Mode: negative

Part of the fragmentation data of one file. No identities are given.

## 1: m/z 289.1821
{111.576, 100},{120.094, 40},{225.879, 36}

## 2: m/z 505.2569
{145.027, 1},{150.983, 1},{152.999, 60},{171.001, 3},{199.141, 1},{227.036, 1},{259.199, 1},{271.023, 1},{275.212, 1},{277.220, 100},{279.234, 5}

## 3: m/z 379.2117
{133.103, 100},{165.137, 45},{169.098, 34},{171.115, 44},{174.981, 40},{189.069, 23},{240.926, 30},{245.727, 43},{265.197, 31},{284.759, 44},{311.228, 46},{326.030, 45}

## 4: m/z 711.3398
{116.929, 1},{122.979, 2},{148.991, 3},{152.987, 4},{164.987, 6},{207.000, 4},{225.010, 20},{255.239, 1},{277.234, 5},{279.233, 2},{281.254, 1},{299.046, 18},{577.269, 100}

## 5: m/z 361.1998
{101.023, 23},{104.051, 25},{106.073, 45},{146.136, 26},{153.132, 45},{161.076, 21},{169.117, 47},{171.183, 27},{197.119, 100},{205.083, 20},{219.138, 22},{227.186, 48},{229.210, 18},{257.229, 20},{275.224, 26},{276.031, 22},{281.799, 19},{301.957, 38}

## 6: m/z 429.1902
{117.037, 100}

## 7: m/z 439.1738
{101.023, 68},{113.023, 30},{121.034, 46},{125.023, 100},{127.079, 96},{129.059, 97},{131.036, 21},{140.112, 24},{144.962, 19},{147.031, 21},{150.034, 36},{159.040, 33},{161.063, 21},{162.053, 23},{165.014, 69},{175.044, 30},{186.975, 21},{206.064, 32}

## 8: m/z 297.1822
{183.082, 100}

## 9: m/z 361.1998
{113.066, 22},{157.088, 89},{158.100, 33},{166.138, 19},{175.923, 20},{178.113, 42},{183.019, 47},{187.109, 50},{209.165, 100},{227.187, 23},{229.205, 57},{279.203, 20},{293.207, 21},{297.159, 19},{320.733, 18},{357.023, 23}

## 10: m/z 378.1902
{119.038, 27},{145.999, 30},{181.055, 54},{203.110, 39},{216.152, 28},{270.919, 76},{299.263, 100}

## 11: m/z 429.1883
{116.850, 100},{153.003, 53},{209.157, 52}

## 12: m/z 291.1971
{116.872, 87},{121.035, 57},{131.086, 39},{147.088, 45},{147.108, 52},{163.109, 100},{165.023, 81},{165.130, 77},{189.095, 37},{206.206, 48},{209.158, 43},{280.971, 39},{287.805, 57}
